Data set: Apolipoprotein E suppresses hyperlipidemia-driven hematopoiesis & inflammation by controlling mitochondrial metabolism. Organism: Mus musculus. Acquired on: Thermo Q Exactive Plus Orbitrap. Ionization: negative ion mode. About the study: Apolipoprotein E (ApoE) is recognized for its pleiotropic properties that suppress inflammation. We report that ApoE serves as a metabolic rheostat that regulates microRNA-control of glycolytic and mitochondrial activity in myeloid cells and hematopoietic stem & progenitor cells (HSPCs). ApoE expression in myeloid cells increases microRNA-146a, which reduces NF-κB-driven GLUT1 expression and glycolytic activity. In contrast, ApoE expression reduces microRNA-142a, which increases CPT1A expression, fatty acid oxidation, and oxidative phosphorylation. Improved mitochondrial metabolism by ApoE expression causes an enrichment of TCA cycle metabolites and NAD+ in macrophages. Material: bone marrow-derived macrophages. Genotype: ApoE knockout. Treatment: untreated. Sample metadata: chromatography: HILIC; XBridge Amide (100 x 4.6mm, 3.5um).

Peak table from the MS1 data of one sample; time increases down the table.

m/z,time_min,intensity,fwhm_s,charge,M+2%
281.143,3.15,2.8e5,13,-,-
339.291,3.15,2.0e5,10,-,-
118.993,3.15,1.9e5,8,-,-
223.134,3.15,1.9e5,15,-,-
346.029,3.15,1.7e5,10,-,-
308.172,3.15,1.5e5,10,-,-
325.202,3.15,1.3e5,7,-,-
286.130,3.15,1.3e5,8,-,-
385.260,3.15,1.2e5,33,-,-
232.979,3.15,1.1e5,10,-,-
255.161,3.18,1.0e6,12,-,-
658.519,3.18,8.3e5,7,-,-
309.280,3.18,8.2e5,8,-,-
567.538,3.18,7.5e5,7,-,-
253.145,3.18,7.0e5,20,-,-
248.020,3.18,6.6e5,12,1,-
214.003,3.18,5.7e5,8,-,-
239.165,3.18,5.5e5,16,-,-
307.265,3.18,5.4e5,7,-,-
315.182,3.18,5.0e5,12,-,-
181.054,3.18,4.4e5,13,-,-
299.150,3.18,3.7e5,27,-,-
295.265,3.18,3.6e5,12,-,-
489.326,3.18,3.6e5,8,-,-
253.075,3.18,3.4e5,8,-,-
319.242,3.18,3.1e5,5,-,-
343.213,3.18,2.9e5,16,-,-
251.096,3.18,2.5e5,15,-,-
373.046,3.18,2.4e5,13,-,-
248.974,3.18,2.0e5,27,-,-
155.027,3.18,2.0e5,7,-,-
341.180,3.18,1.9e5,15,-,-
399.222,3.18,1.9e5,7,-,-
349.145,3.18,1.9e5,15,-,-
108.902,3.18,1.8e5,28,-,-
387.276,3.18,1.7e5,16,-,-
279.091,3.18,1.5e5,18,-,-
385.224,3.18,1.2e5,13,-,-
421.143,3.20,7.1e5,8,-,-
669.439,3.20,5.3e5,7,-,-
377.237,3.20,4.6e5,8,-,-
423.153,3.20,4.4e5,8,-,-
447.135,3.20,4.1e5,7,-,-
207.103,3.20,3.5e5,8,-,-
327.254,3.20,3.3e5,15,-,-
363.252,3.20,2.4e5,10,-,-
373.260,3.20,2.4e5,13,-,-
207.139,3.20,2.2e5,13,-,-
70.818,3.20,2.0e5,7,-,-
423.140,3.20,1.9e5,8,-,-
327.164,3.20,1.7e5,10,-,-
397.333,3.20,1.6e5,13,-,-
383.318,3.20,1.4e5,15,-,-
355.177,3.20,9.6e4,12,-,-
267.233,3.23,7.7e5,10,1,-
311.151,3.23,7.1e5,13,1,28
301.217,3.23,7.0e5,10,-,-
241.155,3.23,5.1e5,12,-,-
341.270,3.23,4.9e5,10,-,-
379.227,3.23,3.5e5,8,-,-
236.097,3.23,3.0e5,8,-,-
357.150,3.23,3.0e5,13,-,-
321.132,3.23,3.0e5,7,-,-
261.067,3.23,2.9e5,8,-,-
225.114,3.23,2.8e5,18,-,-
243.116,3.23,2.8e5,7,-,-
154.064,3.23,2.8e5,10,-,-
193.087,3.23,2.6e5,17,-,-
329.198,3.23,2.3e5,15,-,-
537.488,3.23,2.3e5,7,-,-
316.213,3.23,2.3e5,7,-,-
337.106,3.23,2.2e5,10,-,-
630.488,3.23,2.1e5,7,-,-
371.281,3.23,1.9e5,22,-,-
291.210,3.23,1.9e5,8,-,-
302.055,3.23,1.8e5,37,-,-
371.208,3.23,1.8e5,10,-,-
341.070,3.23,1.4e5,7,-,-
355.286,3.23,1.3e5,22,-,-
373.188,3.23,1.1e5,10,-,-
357.193,3.23,1.1e5,12,-,-
369.981,3.26,1.1e6,8,-,-
499.292,3.26,9.6e5,8,-,-
277.218,3.26,7.6e5,8,-,-
323.149,3.26,5.4e5,17,-,-
299.202,3.26,5.3e5,8,-,-
155.072,3.26,5.3e5,12,-,-
63.810,3.26,4.4e5,7,-,-
461.294,3.26,4.3e5,10,-,-
497.422,3.26,3.6e5,5,-,-
135.020,3.26,3.3e5,51,-,-
339.122,3.26,3.2e5,7,-,-
505.135,3.26,3.0e5,7,-,-
311.260,3.26,2.8e5,13,-,-
228.052,3.26,2.5e5,8,-,-
325.275,3.26,2.4e5,12,-,-
369.302,3.26,2.2e5,10,-,-
313.213,3.26,2.2e5,8,-,-
393.268,3.26,2.0e5,8,-,-
359.245,3.26,2.0e5,13,-,-
60.287,3.26,2.0e5,8,-,-
323.222,3.26,1.6e5,13,-,-
300.128,3.26,1.5e5,7,-,-
373.224,3.26,1.1e5,15,-,-
82.030,3.26,1.0e5,37,-,-
281.108,3.29,5.7e5,7,-,-
313.239,3.29,5.4e5,17,-,-
271.082,3.29,5.4e5,10,-,-
167.039,3.29,5.1e5,12,-,-
497.275,3.29,3.7e5,10,-,-
345.229,3.29,3.5e5,15,-,-
483.442,3.29,2.6e5,7,-,-
158.912,3.29,1.7e5,12,-,-
497.458,3.29,1.7e5,8,-,-
237.081,3.29,1.5e5,10,-,-
110.899,3.29,1.4e5,23,-,-
286.211,3.29,1.2e5,13,-,-
387.240,3.29,1.2e5,30,-,-
295.086,3.29,1.2e5,51,-,-
383.281,3.29,9.6e4,7,-,-
461.183,3.31,7.5e5,8,1,-
249.186,3.31,5.7e5,8,-,-
251.202,3.31,3.6e5,12,-,-
241.040,3.31,3.0e5,8,-,-
167.144,3.31,2.4e5,17,-,-
327.145,3.31,2.0e5,20,-,-
302.143,3.31,1.9e5,7,-,-
331.213,3.31,1.9e5,20,-,-
353.101,3.31,1.8e5,8,-,-
339.145,3.31,1.3e5,30,-,-
213.964,3.31,1.0e5,8,-,-
239.202,3.34,6.7e5,12,-,-
299.223,3.34,4.5e5,17,-,-
287.223,3.34,4.4e5,8,-,-
323.190,3.34,3.4e5,8,-,-
168.030,3.34,3.0e5,8,-,-
299.027,3.34,2.7e5,8,-,-
325.179,3.34,2.3e5,7,-,-
235.065,3.34,2.3e5,12,-,-
337.127,3.34,2.0e5,10,-,-
351.112,3.34,1.6e5,13,-,-
225.080,3.34,9.5e4,7,-,-
144.046,3.37,8.7e5,8,-,-
169.087,3.37,8.4e5,12,-,-
235.138,3.37,7.5e5,10,-,-
164.900,3.37,6.6e5,10,-,-
135.045,3.37,6.2e5,13,-,-
309.174,3.37,3.2e5,10,-,-
273.207,3.37,2.9e5,9,-,-
295.190,3.37,2.7e5,12,-,-
291.160,3.37,2.2e5,12,-,-
311.162,3.37,2.0e5,9,-,-
136.017,3.37,1.1e5,9,-,-
463.028,3.37,1.0e5,9,-,-
106.041,3.37,1.0e5,28,-,-
235.974,3.37,7.7e4,20,-,-
129.056,3.40,1.1e6,17,1,-
225.186,3.40,9.9e5,10,1,-
178.881,3.40,8.7e5,7,-,-
283.228,3.40,8.6e5,12,1,-
285.135,3.40,5.8e5,45,1,-
362.173,3.40,5.8e5,9,-,-
180.879,3.40,3.4e5,10,-,-
223.065,3.40,3.1e5,15,-,-
157.872,3.40,2.5e5,7,-,-
167.837,3.40,2.4e5,7,-,-
237.186,3.40,2.2e5,15,-,-
327.291,3.40,2.1e5,17,-,-
156.067,3.40,2.0e5,17,-,-
339.182,3.40,2.0e5,10,-,-
313.275,3.40,1.7e5,17,-,-
92.928,3.40,1.7e5,33,-,-
125.097,3.40,1.5e5,9,-,-
94.925,3.40,1.4e5,10,-,-
405.154,3.40,1.3e5,7,-,-
333.221,3.40,1.1e5,10,-,-
214.036,3.40,1.1e5,7,-,-
362.715,3.43,8.8e5,13,-,-
132.868,3.43,7.5e5,7,-,-
297.148,3.43,6.4e5,8,-,-
155.874,3.43,4.6e5,9,-,-
134.865,3.43,3.9e5,8,-,-
223.799,3.43,3.9e5,5,-,-
281.137,3.43,3.1e5,9,-,-
246.805,3.43,3.0e5,5,-,-
378.168,3.43,2.6e5,10,-,-
153.023,3.43,2.3e5,15,-,-
297.112,3.43,2.2e5,10,-,-
235.841,3.43,2.2e5,7,-,-
136.863,3.43,2.1e5,5,-,-
319.228,3.43,1.6e5,27,-,-
249.117,3.43,1.5e5,15,-,-
405.196,3.43,1.2e5,7,-,-
141.023,3.43,9.2e4,13,-,-
141.011,3.43,7.6e4,17,-,-
127.001,3.43,7.1e4,12,-,-
157.006,3.43,6.9e4,15,-,-
360.715,3.46,9.1e5,15,-,-
226.801,3.46,9.0e5,12,-,-
259.192,3.46,7.3e5,10,-,-
